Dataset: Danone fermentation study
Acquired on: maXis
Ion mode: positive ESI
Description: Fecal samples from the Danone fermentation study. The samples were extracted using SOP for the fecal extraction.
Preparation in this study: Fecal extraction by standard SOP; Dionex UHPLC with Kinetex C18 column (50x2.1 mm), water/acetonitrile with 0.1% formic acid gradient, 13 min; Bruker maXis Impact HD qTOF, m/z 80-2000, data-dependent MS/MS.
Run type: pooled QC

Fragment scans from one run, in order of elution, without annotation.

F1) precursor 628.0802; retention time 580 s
[81.0321,6] [87.0444,8] [90.9770,8] [158.9642,30] [198.1329,5] [200.0518,5] [206.1378,5] [216.9022,5] [218.9223,8] [226.9081,5] [226.9491,32] [229.1430,9] [243.2009,5] [265.9631,5] [283.2644,5] [294.9384,5] [340.3645,6] [352.2384,4] [356.2619,5] [362.9229,5] [371.2405,5] [466.8362,7] [491.0206,5] [558.8547,5] [609.7357,5] [625.3504,6] [626.3967,12] [628.0779,100]

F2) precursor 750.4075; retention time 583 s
[158.9610,7] [226.9522,19] [270.9805,4] [299.9983,4] [379.9060,4] [387.2123,4] [473.1586,4] [505.1930,3] [521.2302,3] [631.4323,3] [653.3260,5] [693.3477,17] [694.3579,5] [695.3425,7] [709.2985,7] [709.3849,100] [710.3827,48] [711.3809,51] [712.3743,18] [725.8329,3] [728.5625,4] [747.4904,7] [748.4867,9]

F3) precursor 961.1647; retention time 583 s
[87.0431,4] [175.1338,3] [226.9517,12] [259.1349,2] [285.1694,3] [354.9147,2] [362.9297,5] [465.9056,2] [472.9638,2] [554.7910,2] [650.9670,2] [686.7320,2] [770.8418,3] [806.6027,2] [872.5949,2] [873.6241,3] [874.1039,2] [908.1387,3] [918.9574,3] [930.6238,13] [931.1150,9] [931.6324,7] [932.1475,3] [936.6404,6] [938.1288,3] [938.3044,2] [957.1763,3] [957.6757,8] [958.1940,3] [958.2911,2] [958.6697,2] [959.0880,3] [959.1733,3] [959.5738,5] [959.6419,30] [961.1698,100]

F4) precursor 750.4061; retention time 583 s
[226.9534,5] [655.3184,4] [693.3505,10] [694.3367,4] [695.3518,5] [709.3804,100] [710.3876,38] [711.3807,43] [712.3797,15] [713.3817,4]

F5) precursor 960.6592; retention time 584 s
[90.9766,3] [139.0768,2] [159.9670,2] [181.9547,2] [216.9239,3] [218.9302,3] [226.9520,14] [252.8744,3] [345.2376,3] [388.8404,3] [420.8826,2] [430.9131,5] [447.9040,3] [756.4933,2] [804.4121,2] [813.2328,2] [837.7261,2] [849.2813,2] [923.7396,3] [930.6296,11] [931.1092,8] [931.5805,3] [936.6166,4] [937.6642,2] [938.1757,2] [938.6242,2] [943.4019,2] [957.1537,2] [957.7011,4] [957.9797,3] [958.0268,2] [958.1700,2] [958.3383,4] [958.6285,2] [958.6857,4] [960.6617,100]

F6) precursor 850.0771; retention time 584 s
[100.0817,4] [101.0959,7] [158.9618,8] [189.0815,5] [226.9513,21] [242.0095,4] [243.9410,5] [355.9030,4] [362.9106,4] [430.8944,4] [498.9003,4] [514.6961,4] [532.3487,4] [534.8795,4] [645.4094,4] [659.4423,4] [677.9806,4] [712.9631,5] [797.4952,4] [797.7252,4] [797.8573,4] [798.0538,4] [806.0547,7] [806.9931,4] [822.5937,4] [826.5666,9] [826.9568,4] [827.0681,7] [827.5691,6] [842.7379,4] [845.9879,5] [846.0924,4] [847.0957,5] [847.5883,9] [848.1310,6] [850.0767,100]

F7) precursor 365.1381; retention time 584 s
[90.9766,18] [102.0738,2] [158.9110,2] [158.9634,25] [161.0182,1] [162.1047,1] [162.9927,2] [184.8855,3] [226.8375,1] [226.8950,1] [226.9518,22] [227.9575,3] [228.2165,1] [228.7681,1] [231.0494,1] [243.0947,1] [252.8714,1] [273.1006,1] [296.1027,1] [297.0264,1] [319.1941,1] [320.8696,1] [363.1452,1] [363.1900,1] [363.2461,6] [365.1364,100]

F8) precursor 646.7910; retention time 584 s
[99.0831,14] [117.0935,22] [158.9644,24] [186.1287,15] [215.1473,21] [226.9542,41] [243.1987,14] [243.9396,19] [305.8655,17] [306.8690,17] [337.1023,100] [344.9054,13] [376.9381,18] [438.2848,18] [456.0871,18] [545.3701,28] [604.3729,16] [628.0738,13] [641.1017,16] [644.5681,14] [646.7878,14]

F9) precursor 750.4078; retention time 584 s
[226.9502,8] [387.2057,4] [430.9081,3] [471.1500,4] [487.1814,4] [653.3199,3] [693.3456,9] [694.3527,6] [695.3542,6] [709.3789,100] [710.3849,53] [711.3811,45] [712.3760,16] [747.4769,5] [750.4048,5]

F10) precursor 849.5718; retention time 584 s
[87.0433,3] [90.9756,3] [158.9620,9] [189.1053,3] [224.0150,5] [226.9485,26] [243.9412,7] [322.2477,4] [339.1621,3] [352.8969,7] [362.9283,3] [370.2215,3] [371.2381,3] [446.3022,3] [540.8792,3] [543.8500,3] [609.0085,3] [710.0013,3] [783.1575,3] [791.5282,3] [805.5248,3] [814.5442,4] [815.0374,5] [815.5429,4] [817.0131,3] [826.5732,6] [827.0623,4] [827.5834,4] [832.1754,3] [841.3253,3] [845.5545,6] [846.5308,3] [846.5987,3] [847.0935,5] [847.5894,3] [849.5748,100]

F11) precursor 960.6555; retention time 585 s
[90.9769,3] [115.0796,2] [158.9654,5] [206.7900,2] [226.9488,9] [236.9936,3] [352.8992,2] [362.9300,4] [430.9168,3] [482.7554,2] [578.8577,2] [624.8527,2] [887.3883,2] [914.1351,2] [925.4633,3] [930.6207,4] [931.1077,3] [931.6144,4] [932.1051,2] [936.6375,3] [936.6865,3] [937.0845,2] [937.1387,3] [937.6407,5] [938.1622,2] [938.9725,3] [957.1655,4] [957.6501,6] [957.9982,6] [958.1933,2] [958.2571,4] [958.3447,4] [958.6668,5] [958.8178,2] [958.9969,4] [960.6600,100]

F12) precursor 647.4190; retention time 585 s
[90.9767,37] [158.9627,26] [186.1212,26] [216.9194,20] [226.9537,57] [302.2231,17] [331.2139,20] [337.1050,100] [338.0953,33] [352.9076,16] [485.3161,16] [487.8451,14] [525.4492,16] [590.1409,16] [604.7905,16] [611.3736,15] [628.0788,15] [629.5082,16] [641.0388,15] [643.7501,16] [644.4603,14] [644.8167,16]

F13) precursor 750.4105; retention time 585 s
[226.9511,6] [430.9098,3] [471.1594,3] [653.3315,6] [693.3513,9] [694.3471,9] [709.3809,100] [710.3849,43] [711.3062,4] [711.3801,60] [712.3807,24] [713.3834,6] [747.4879,8] [748.4902,4]

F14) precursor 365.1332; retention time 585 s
[90.9765,13] [105.0380,2] [122.9372,1] [143.0042,1] [158.9653,10] [159.9621,2] [161.0145,1] [184.8757,1] [184.8956,1] [226.9490,16] [227.9522,3] [230.9809,1] [239.0404,1] [243.0960,2] [246.0249,1] [279.0448,1] [298.0248,1] [361.6660,1] [363.0927,1] [363.2109,1] [363.2395,3] [363.2846,1] [363.4445,1] [365.1355,100]

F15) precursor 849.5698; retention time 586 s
[158.9644,4] [189.1398,3] [216.9212,3] [226.9487,14] [251.8929,3] [301.1996,3] [346.1899,3] [352.8069,4] [362.9305,6] [403.0125,3] [510.3403,3] [568.9662,2] [614.8826,2] [717.4725,2] [737.4754,2] [763.0952,3] [798.1152,2] [798.5590,3] [800.5345,3] [806.5206,3] [814.5343,7] [815.0478,3] [821.0541,3] [826.5682,8] [827.0618,7] [827.5898,6] [830.5644,3] [833.7654,3] [845.0735,5] [845.5099,4] [845.5855,6] [846.9037,5] [847.0909,4] [847.2548,6] [847.6102,7] [849.5730,100]

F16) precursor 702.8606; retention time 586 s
[158.9637,38] [159.9730,5] [216.9188,10] [226.1179,5] [226.9519,100] [270.1366,7] [282.2795,6] [285.0103,5] [322.2124,5] [322.8612,6] [337.0999,12] [338.1041,6] [362.8922,8] [362.9314,20] [365.1326,17] [396.8763,6] [430.9109,42] [431.9164,6] [434.8840,5] [469.2701,6] [480.5694,5] [558.8221,5] [566.8786,7] [634.8718,5] [648.4201,6] [648.7665,5] [649.1118,5] [669.9292,15] [670.9395,6] [681.9532,5] [698.9395,12] [699.4824,18] [699.9693,16] [700.4845,8] [700.7895,45] [701.1393,11]

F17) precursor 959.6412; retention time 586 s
[87.0442,6] [158.9650,2] [200.9539,1] [216.9274,2] [226.9509,9] [313.2018,1] [316.2022,2] [320.8615,3] [352.9015,2] [362.9359,2] [386.2303,2] [447.8730,2] [624.8248,2] [639.1641,2] [656.7948,2] [678.7911,2] [702.8836,2] [760.8619,2] [879.7198,1] [896.8582,1] [908.0716,2] [931.6339,3] [936.6391,6] [937.1356,8] [937.6425,4] [937.9420,2] [938.1491,2] [938.3063,2] [956.6129,2] [956.6530,2] [956.9899,2] [957.1569,8] [957.3359,2] [957.6710,6] [958.0082,4] [959.6435,100]

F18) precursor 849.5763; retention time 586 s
[81.0270,3] [132.9893,3] [158.9657,7] [226.9519,20] [228.9591,3] [252.8768,3] [269.0148,4] [270.9758,3] [273.0865,4] [273.1839,4] [310.9209,3] [314.1985,4] [362.9237,4] [447.9018,5] [470.9103,4] [537.8484,3] [619.4192,3] [698.4268,3] [781.5367,3] [784.5388,4] [790.1813,3] [792.2313,3] [797.5460,6] [805.5439,3] [814.5375,7] [815.0435,9] [815.5606,4] [825.9005,4] [826.5619,3] [827.0749,9] [845.0479,4] [845.6022,4] [847.0251,3] [847.1089,6] [847.5859,9] [849.5740,100]

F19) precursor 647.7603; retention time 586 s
[81.0296,4] [117.0919,6] [175.1370,5] [176.9766,8] [215.1452,6] [216.9258,6] [226.9494,26] [242.2673,4] [243.9371,8] [261.1797,4] [315.8815,4] [337.1056,63] [338.1018,7] [345.1111,4] [447.9106,4] [573.9415,5] [634.6138,4] [645.4179,6] [645.5055,5] [645.7802,14] [647.7609,100]

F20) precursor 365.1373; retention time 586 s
[90.9769,24] [91.0915,1] [158.9627,13] [160.9613,2] [161.0210,1] [166.1566,1] [215.2464,2] [226.9519,21] [227.9700,2] [228.9715,2] [243.0620,1] [243.0911,1] [252.8852,1] [299.0993,1] [299.9762,1] [362.0678,1] [363.1338,1] [363.1800,1] [363.2063,1] [363.2470,6] [365.1358,100]

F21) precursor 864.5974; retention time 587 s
[158.9626,14] [184.8855,15] [197.1194,10] [216.9200,28] [226.9554,42] [227.9518,12] [252.8705,12] [362.8783,10] [430.9082,10] [624.8459,9] [633.8298,9] [692.8361,9] [732.8969,10] [793.4891,12] [816.8962,10] [826.5178,9] [829.5486,9] [840.8882,11] [841.5667,13] [841.9096,43] [842.2585,34] [842.5947,14] [844.0770,11] [860.2460,19] [860.5901,41] [860.7046,10] [860.7672,10] [860.9119,19] [860.9925,18] [861.2474,48] [861.5971,31] [861.7938,11] [861.9654,9] [862.1179,12] [862.7506,16] [864.5850,100]

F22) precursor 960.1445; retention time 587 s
[87.0448,1] [158.9646,2] [216.9214,1] [226.9499,7] [327.2433,1] [337.1027,2] [358.1917,1] [362.9281,3] [420.8896,1] [430.9058,1] [447.9052,1] [848.8593,1] [908.1050,1] [913.6355,1] [930.6102,1] [931.6308,1] [936.6340,5] [937.1432,9] [937.4309,1] [937.6357,2] [938.1501,1] [938.6364,1] [955.7263,1] [956.9755,1] [957.1671,8] [957.3224,1] [957.6660,11] [957.9954,2] [958.1844,6] [958.3271,1] [960.1443,100]

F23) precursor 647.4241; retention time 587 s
[82.0363,3] [87.0453,4] [175.1338,3] [226.9525,7] [261.1736,4] [337.1018,24] [344.9107,3] [380.2559,3] [531.6741,3] [563.3856,3] [603.5972,4] [623.7292,3] [629.1171,4] [632.0916,3] [635.0320,3] [638.8855,4] [644.8941,4] [645.4298,3] [647.4266,100]

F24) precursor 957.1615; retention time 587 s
[87.0431,35] [158.9642,11] [172.9657,11] [226.9530,87] [255.1596,10] [273.0307,9] [324.8743,9] [362.9207,16] [430.9065,15] [545.3956,11] [556.9119,11] [683.4456,9] [702.9106,9] [765.4992,12] [801.1780,9] [821.5260,11] [907.4445,9] [907.6296,14] [908.6188,17] [915.6985,9] [936.3361,11] [936.4735,9] [936.6390,100] [937.1434,91] [937.6449,50] [938.5992,11] [939.6516,10] [953.5684,9] [954.1289,20] [954.6941,12] [955.6294,13] [957.1729,50]

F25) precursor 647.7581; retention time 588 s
[81.0310,3] [87.0434,5] [158.9649,2] [175.1342,2] [186.1238,3] [200.9542,2] [226.9527,9] [257.1689,2] [261.1695,2] [286.1946,2] [308.2189,2] [334.8882,2] [337.1077,25] [447.9024,2] [563.3895,2] [606.9885,3] [632.0740,3] [632.4200,3] [641.1450,2] [645.7783,3] [646.1129,3] [647.7599,100]

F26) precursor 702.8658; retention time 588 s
[90.9782,14] [158.9641,37] [175.0349,5] [197.1130,7] [226.9523,100] [228.9593,9] [275.0484,5] [275.1225,5] [294.9314,8] [338.1928,5] [362.9294,23] [365.1357,13] [378.8418,7] [430.9155,78] [460.7472,6] [498.9107,15] [506.7290,7] [566.8882,15] [604.0889,7] [631.5464,5] [631.7792,7] [631.8384,6] [648.1263,11] [648.7770,5] [648.9739,5] [669.4437,5] [677.1326,6] [685.4619,6] [698.9588,18] [699.4613,26] [699.9658,36] [700.4793,13] [700.7836,15] [701.1361,14]

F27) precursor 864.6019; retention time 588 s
[158.9639,17] [186.9942,5] [218.9229,5] [226.9511,40] [252.8767,8] [284.9150,5] [299.0323,5] [352.9027,5] [362.9281,12] [430.9100,5] [524.8278,5] [556.8555,7] [566.8905,6] [594.9139,5] [817.5818,5] [819.5467,5] [823.8512,5] [841.5764,10] [841.9162,18] [842.2586,9] [843.5767,5] [851.5790,5] [858.4566,5] [860.2617,10] [860.5862,42] [860.9100,31] [860.9810,15] [861.2617,28] [861.5665,16] [861.6076,10] [861.9366,5] [862.1066,7] [862.5891,7] [862.7946,5] [863.0828,5] [864.6001,100]

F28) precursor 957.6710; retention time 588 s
[87.0439,33] [102.1140,12] [117.0891,16] [158.9656,14] [197.1152,11] [221.2631,9] [226.9476,53] [277.9619,12] [297.2373,9] [343.2336,9] [362.9292,21] [395.0309,10] [430.9043,10] [444.2750,9] [551.9254,10] [567.8245,9] [590.3553,14] [705.4256,10] [707.4728,10] [801.0459,12] [873.5635,9] [908.1180,25] [909.6225,11] [913.6428,14] [914.1353,11] [936.6412,74] [937.1348,91] [937.6408,73] [938.1421,24] [952.1608,11] [955.6512,15] [957.6763,100]

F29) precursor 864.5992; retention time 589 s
[87.0468,6] [123.1041,6] [157.1245,6] [158.9600,7] [176.0364,7] [216.9210,13] [217.1078,8] [226.9507,57] [292.9718,6] [362.9187,7] [556.8632,13] [558.8444,10] [587.5135,6] [617.9927,6] [654.6946,6] [669.0626,6] [692.8385,9] [785.5204,6] [817.5499,7] [841.5830,15] [841.9102,14] [842.2441,13] [842.5804,12] [843.2461,6] [860.2678,16] [860.6022,18] [860.7796,7] [860.9059,30] [861.1802,11] [861.2502,20] [861.5923,11] [861.9234,7] [862.1249,16] [862.2365,8] [862.6151,6] [864.5981,100]

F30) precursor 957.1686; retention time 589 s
[87.0443,43] [158.9628,12] [181.1235,13] [198.1240,11] [203.1265,10] [218.9237,11] [226.9541,55] [261.1718,11] [341.1994,15] [362.9286,28] [415.2376,10] [609.5264,11] [719.8544,13] [828.1159,10] [880.0745,11] [907.6169,20] [908.1193,15] [909.6389,13] [913.6615,12] [931.6471,11] [936.5217,10] [936.6378,76] [937.1435,100] [937.6429,42] [938.1458,22] [952.6481,11] [954.6501,22] [957.1666,57]
